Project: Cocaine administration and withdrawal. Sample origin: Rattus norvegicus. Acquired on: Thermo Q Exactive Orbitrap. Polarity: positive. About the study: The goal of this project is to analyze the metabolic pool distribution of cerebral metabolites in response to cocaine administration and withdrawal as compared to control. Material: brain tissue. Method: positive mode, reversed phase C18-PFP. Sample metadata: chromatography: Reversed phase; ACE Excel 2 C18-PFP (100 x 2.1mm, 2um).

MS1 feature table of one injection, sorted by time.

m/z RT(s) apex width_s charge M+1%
870.5 247 9.0e4 3 1 19
999.6 247 3.3e4 3 - -
302.1 247 3.1e4 3 - -
603.9 247 2.5e4 3 - -
869.7 248 6.1e4 3 - -
862.1 248 5.4e4 2 - -
861.5 248 5.4e4 4 - -
331.2 248 4.3e4 6 - -
326.0 248 4.2e4 6 - -
872.7 248 3.3e4 3 1 61
304.0 248 2.8e4 4 - -
211.2 248 9.5e4 2 - -
636.4 248 3.5e4 2 1 59
635.4 248 2.8e4 3 - -
254.1 248 2.4e4 6 - -
436.5 248 5.5e4 1 - -
418.1 248 4.6e4 2 - -
429.5 248 4.6e4 3 1 42
437.2 248 4.5e4 2 - -
228.1 248 4.4e4 5 - -
634.8 248 3.7e4 2 - -
423.6 248 3.6e4 2 - -
278.1 248 3.3e4 3 - -
905.2 248 3.1e4 2 - -
626.4 248 3.1e4 3 - -
125.2 249 2.6e4 67 - -
204.9 250 1.1e5 31 - -
665.4 250 1.1e5 2 1 28
173.1 250 8.7e4 66 - -
449.4 250 7.0e4 3 - -
905.8 250 3.1e4 4 - -
332.2 250 2.8e4 4 - -
451.4 250 7.5e4 3 - -
444.1 250 5.9e4 2 - -
103.2 250 4.9e4 88 - -
432.6 250 4.0e4 2 - -
438.4 250 3.5e4 3 1 28
444.9 250 3.4e4 4 - -
998.1 250 3.1e4 3 - -
906.4 250 3.0e4 3 - -
346.2 251 6.6e4 2 - -
347.2 251 4.1e4 2 - -
445.2 251 3.2e4 4 - -
656.6 251 2.7e4 3 - -
298.2 251 6.4e4 2 - -
315.0 251 6.1e4 2 - -
316.0 251 4.6e4 2 - -
299.2 251 3.8e4 3 - -
850.8 251 2.6e4 3 1 41
687.5 252 9.6e4 2 1 29
458.8 252 6.3e4 2 - -
466.1 252 5.7e4 2 - -
459.7 252 4.6e4 3 - -
447.2 252 4.5e4 3 - -
679.0 252 4.3e4 2 - -
452.8 252 3.8e4 3 - -
453.6 252 3.3e4 1 - -
939.1 252 3.4e4 2 1 48
934.3 252 2.4e4 2 - -
224.1 253 5.7e4 3 - -
480.8 253 9.5e4 3 - -
473.2 253 6.7e4 2 - -
461.8 253 5.1e4 3 1 19
468.2 253 2.4e4 3 - -
462.1 254 6.7e4 3 - -
474.3 254 5.0e4 2 1 41
287.2 254 5.6e4 2 - -
294.3 254 5.4e4 2 - -
86.6 254 3.2e4 3 - -
286.2 254 1.1e5 2 - -
482.5 254 6.5e4 4 - -
194.1 254 4.8e4 8 - -
330.0 254 4.0e4 7 - -
285.3 254 3.9e4 4 - -
495.4 255 1.0e5 2 - -
488.1 255 6.9e4 2 - -
489.1 255 5.0e4 2 1 32
483.1 255 3.4e4 3 1 33
390.1 255 3.4e4 2 - -
303.1 255 3.3e4 3 - -
391.0 255 3.3e4 2 - -
330.3 255 3.2e4 3 - -
319.1 255 2.4e4 3 - -
794.0 255 2.4e4 2 - -
482.2 255 5.1e4 4 - -
868.5 255 4.8e4 3 - -
502.7 256 6.4e4 3 - -
491.2 256 4.9e4 3 - -
503.2 256 1.1e5 2 - -
497.2 256 9.1e4 2 1 25
753.4 256 4.7e4 2 - -
504.5 256 3.5e4 3 - -
508.2 257 1.1e5 3 - -
368.3 257 4.5e4 8 1 33
512.5 257 3.2e4 3 - -
505.5 257 2.7e4 4 - -
966.6 258 7.3e4 3 - -
517.5 258 6.9e4 2 - -
775.6 258 5.6e4 3 - -
902.1 258 5.0e4 3 - -
518.4 258 4.6e4 2 - -
966.2 258 6.5e4 3 - -
917.3 258 4.0e4 3 - -
506.4 258 3.7e4 3 - -
988.0 258 2.8e4 1 - -
986.8 258 2.6e4 4 - -
977.4 258 6.8e4 3 1 88
971.6 258 5.3e4 2 1 63
307.2 259 9.5e4 2 1 31
526.4 259 8.8e4 2 - -
539.5 259 8.5e4 2 - -
521.0 259 5.6e4 3 1 26
323.9 259 5.3e4 3 1 32
533.3 259 4.9e4 3 1 43
240.1 259 3.9e4 2 - -
329.2 259 3.6e4 9 - -
400.2 259 3.2e4 6 - -
797.3 259 3.2e4 3 - -
323.2 259 2.8e4 2 - -
996.3 259 2.5e4 4 - -
532.2 259 7.6e4 3 - -
520.4 259 5.1e4 3 - -
798.1 259 2.7e4 2 - -
788.8 260 4.3e4 2 - -
178.1 260 2.5e4 4 - -
554.4 260 1.1e5 2 - -
535.5 260 8.7e4 2 1 17
546.7 260 8.5e4 3 - -
547.7 260 5.8e4 2 1 52
993.3 260 3.5e4 2 - -
954.2 260 3.3e4 1 - -
86.6 260 3.2e4 4 - -
930.1 260 3.2e4 3 - -
981.1 260 3.0e4 3 - -
819.6 260 2.9e4 2 - -
922.5 260 2.6e4 3 1 39
394.3 261 4.2e4 2 - -
842.2 261 3.5e4 3 - -
802.8 261 3.3e4 2 - -
921.9 261 2.6e4 3 - -
959.7 261 2.9e4 2 - -
956.1 261 2.5e4 3 - -
561.4 261 9.1e4 2 1 38
555.7 261 7.3e4 3 1 30
550.2 261 4.6e4 2 - -
549.6 261 4.0e4 3 - -
925.3 261 3.1e4 3 - -
991.7 261 2.9e4 3 - -
564.0 261 2.4e4 2 - -
928.3 262 3.6e4 2 - -
583.7 262 1.2e5 2 - -
570.5 262 8.4e4 3 1 22
564.7 262 6.2e4 2 - -
913.5 262 3.3e4 1 - -
442.4 262 2.6e4 3 - -
441.3 262 2.5e4 3 - -
576.1 263 5.5e4 3 - -
577.0 263 5.3e4 2 1 45
160.3 263 4.2e4 4 - -
117.2 263 3.5e4 13 - -
851.1 263 3.1e4 3 - -
863.6 263 2.9e4 1 1 53
232.0 263 2.7e4 9 - -
206.8 263 5.6e4 37 - -
452.5 263 3.9e4 4 - -
585.2 264 6.8e4 2 1 30
590.8 264 5.7e4 2 - -
579.4 264 5.6e4 2 - -
598.2 264 5.5e4 2 - -
591.7 264 3.9e4 3 1 46
231.1 264 3.7e4 3 - -
453.3 264 3.4e4 3 - -
580.0 264 2.6e4 4 - -
242.0 264 1.0e5 2 - -
454.4 264 9.6e4 7 1 34
599.9 264 6.0e4 2 1 24
611.9 264 5.1e4 3 - -
155.1 264 4.8e4 69 - -
928.3 264 2.9e4 4 - -
613.0 265 8.1e4 2 - -
463.0 265 7.7e4 2 - -
605.4 265 6.1e4 2 - -
464.1 265 4.3e4 2 - -
330.1 265 4.1e4 4 - -
606.4 265 4.0e4 2 - -
593.7 265 3.4e4 4 - -
347.1 265 2.8e4 2 - -
461.1 265 3.0e4 3 1 33
465.4 265 2.5e4 3 - -
625.9 266 1.1e5 2 - -
627.7 266 6.7e4 1 - -
473.9 266 6.2e4 2 - -
614.2 266 6.1e4 2 1 27
620.2 266 5.6e4 2 1 47
475.1 266 4.7e4 1 1 39
608.8 266 4.4e4 3 - -
104.3 266 3.5e4 65 - -
469.9 266 3.2e4 3 - -
989.0 266 1.1e5 3 1 22
467.5 266 3.8e4 2 - -
627.3 266 3.1e4 4 1 46
469.5 266 2.9e4 4 - -
990.6 266 2.8e4 2 - -
486.3 267 1.0e5 5 1 30
485.0 267 8.3e4 3 - -
642.3 267 5.5e4 2 - -
634.9 267 5.1e4 2 1 52
480.6 267 3.4e4 3 - -
256.0 267 3.3e4 3 - -
476.5 267 3.1e4 3 - -
482.4 267 3.0e4 3 - -
481.6 267 2.8e4 3 - -
472.3 267 2.9e4 3 - -
623.2 267 2.5e4 3 1 58
482.9 267 2.5e4 5 - -
655.2 268 9.3e4 3 - -
497.2 268 6.9e4 2 - -
492.2 268 3.8e4 3 1 43
643.7 268 3.8e4 2 1 50
811.8 268 3.7e4 3 - -
656.9 268 3.7e4 3 - -
890.7 268 3.0e4 4 - -
988.4 268 3.0e4 4 - -
496.0 268 8.3e4 2 - -
649.5 268 3.9e4 2 - -
655.8 268 3.8e4 2 - -
960.0 268 3.1e4 4 - -
478.8 268 2.8e4 4 - -
507.0 268 1.1e5 3 - -
669.8 268 7.0e4 3 1 50
966.3 268 4.5e4 4 - -
508.3 268 4.1e4 3 - -
489.7 268 3.5e4 3 - -
494.0 268 3.4e4 4 - -
502.8 268 3.3e4 3 - -
291.2 268 3.0e4 2 - -
658.4 268 2.8e4 2 - -
290.1 269 6.8e4 2 - -
498.4 269 3.7e4 3 1 34
289.2 269 2.7e4 3 - -
518.0 269 1.1e5 2 - -
519.4 269 8.6e4 2 - -
204.2 269 8.6e4 5 - -
684.7 269 8.2e4 2 - -
686.3 269 5.0e4 2 - -
509.5 269 4.8e4 2 1 42
513.7 269 4.5e4 3 - -
500.9 269 3.2e4 2 - -
673.2 269 3.0e4 2 - -
950.7 269 2.7e4 3 - -
187.0 270 9.8e4 53 - -
513.4 270 3.9e4 3 - -
504.8 270 3.7e4 2 - -
933.7 270 3.4e4 3 - -
514.4 270 2.8e4 3 - -
798.0 270 2.5e4 2 - -
678.8 270 2.4e4 2 - -
529.1 270 1.1e5 2 - -
699.3 270 7.0e4 2 - -
530.3 270 7.0e4 3 1 50
283.8 270 6.9e4 2 - -
512.3 270 5.1e4 3 - -
520.3 270 4.9e4 2 1 54
524.7 270 4.4e4 1 - -
525.6 270 4.2e4 3 - -
700.7 270 4.2e4 2 - -
516.3 270 3.3e4 2 - -
285.0 270 3.1e4 2 - -
253.2 270 2.7e4 2 - -
471.8 270 2.6e4 2 - -
511.5 270 2.6e4 3 - -
205.0 271 6.2e4 7 - -
466.8 271 4.8e4 2 - -
464.0 271 4.6e4 2 - -
926.4 271 3.9e4 2 - -
258.1 271 3.7e4 3 - -
364.6 271 3.4e4 2 - -
701.6 271 3.2e4 3 1 50
696.1 271 2.9e4 2 - -
387.2 271 2.5e4 3 - -
255.3 271 9.1e4 3 - -
540.1 271 9.0e4 2 - -
541.2 271 8.1e4 2 - -
535.8 271 6.1e4 2 1 43
232.3 271 3.6e4 3 - -
713.8 271 3.4e4 2 - -
465.0 271 3.4e4 3 - -
389.4 271 3.2e4 5 - -
447.9 271 3.2e4 3 - -
522.4 271 2.9e4 2 - -
340.1 271 2.6e4 3 - -
384.3 271 2.5e4 6 - -
532.6 271 2.5e4 3 - -
95.3 271 8.8e4 18 - -
231.2 271 7.8e4 2 - -
433.1 271 7.6e4 3 - -
449.5 271 5.4e4 3 1 48
547.0 271 3.4e4 2 - -
317.1 271 2.8e4 3 - -
208.1 272 1.0e5 3 - -
552.2 272 6.0e4 2 1 57
871.1 272 5.5e4 4 - -
206.3 272 4.7e4 4 - -
538.3 272 4.7e4 2 - -
268.2 272 4.7e4 5 - -
533.8 272 4.1e4 3 - -
434.1 272 3.6e4 3 - -
322.3 272 1.1e5 2 1 23
549.0 272 3.5e4 3 - -
537.7 272 3.1e4 3 - -
542.2 272 2.5e4 3 - -
562.0 273 8.8e4 2 - -
206.9 273 4.0e4 7 - -
179.3 273 3.3e4 4 - -
558.9 273 2.8e4 2 - -
545.1 273 4.1e4 2 - -
757.9 273 4.0e4 3 - -
984.1 273 3.7e4 3 - -
931.4 273 2.7e4 2 - -
86.5 273 2.7e4 3 - -
732.1 273 2.4e4 2 - -
573.1 274 9.6e4 2 - -
574.3 274 6.1e4 3 1 41
564.3 274 5.4e4 2 - -
175.0 274 4.8e4 53 - -
314.2 274 4.7e4 2 - -
332.0 274 4.0e4 2 - -
315.2 274 3.5e4 3 - -
579.9 274 3.4e4 2 1 50
556.1 274 3.4e4 2 - -
569.5 274 2.8e4 3 - -
282.7 274 2.6e4 2 - -
570.8 274 2.6e4 3 - -
585.5 274 6.2e4 3 - -
331.0 274 5.5e4 3 - -
992.6 274 4.9e4 2 - -
571.3 274 4.3e4 3 - -
92.5 274 3.0e4 5 - -
570.0 274 2.8e4 4 - -
595.1 274 7.3e4 2 1 43
586.1 274 4.4e4 2 1 56
582.1 274 3.8e4 3 - -
578.0 274 3.6e4 2 - -
590.8 274 3.5e4 2 - -
987.5 274 3.4e4 2 - -
261.2 274 3.1e4 3 - -
787.3 274 2.8e4 2 - -
470.2 274 2.7e4 3 - -
907.9 274 2.4e4 2 - -
192.2 275 1.1e5 2 - -
94.3 275 3.1e4 15 - -
591.7 275 2.7e4 3 - -
911.0 275 5.7e4 3 - -
607.4 275 4.6e4 1 - -
802.1 275 3.6e4 2 - -
592.8 275 3.5e4 4 - -
601.5 276 4.2e4 2 - -
816.7 276 3.2e4 3 - -
608.9 276 3.1e4 3 - -
969.7 276 2.5e4 2 - -
395.0 277 2.6e4 4 - -
624.0 277 2.4e4 2 - -
502.6 277 2.4e4 3 - -
628.3 277 3.5e4 3 - -
640.2 277 3.3e4 2 - -
626.3 277 3.2e4 2 - -
317.4 277 4.3e4 2 - -
507.1 277 4.1e4 4 1 42
515.9 277 3.5e4 3 - -
524.5 277 3.2e4 2 - -
639.0 277 2.9e4 3 - -
511.7 277 2.5e4 4 - -
208.1 278 4.8e4 2 - -
506.6 278 4.7e4 3 - -
514.9 278 3.6e4 3 - -
316.3 278 3.5e4 2 - -
650.2 278 2.9e4 2 - -
854.7 278 2.7e4 3 - -
521.2 278 2.6e4 3 - -
245.1 278 2.4e4 3 - -
534.3 279 2.8e4 2 - -
659.6 279 2.6e4 3 - -
529.1 279 2.6e4 2 - -
544.0 280 2.8e4 2 - -
550.6 280 5.2e4 3 - -
146.2 280 3.3e4 5 - -
549.4 280 2.7e4 3 - -
553.2 280 2.6e4 3 - -
913.8 281 9.4e4 3 - -
554.1 281 4.5e4 3 - -
576.2 281 3.5e4 3 - -
564.5 281 3.2e4 2 - -
560.1 281 2.9e4 2 - -
205.2 281 2.8e4 3 - -
700.7 281 2.4e4 3 - -
569.1 281 4.9e4 3 - -
567.8 281 4.7e4 2 - -
582.1 281 4.7e4 3 1 42
563.0 281 4.1e4 1 - -
559.5 281 3.4e4 3 - -
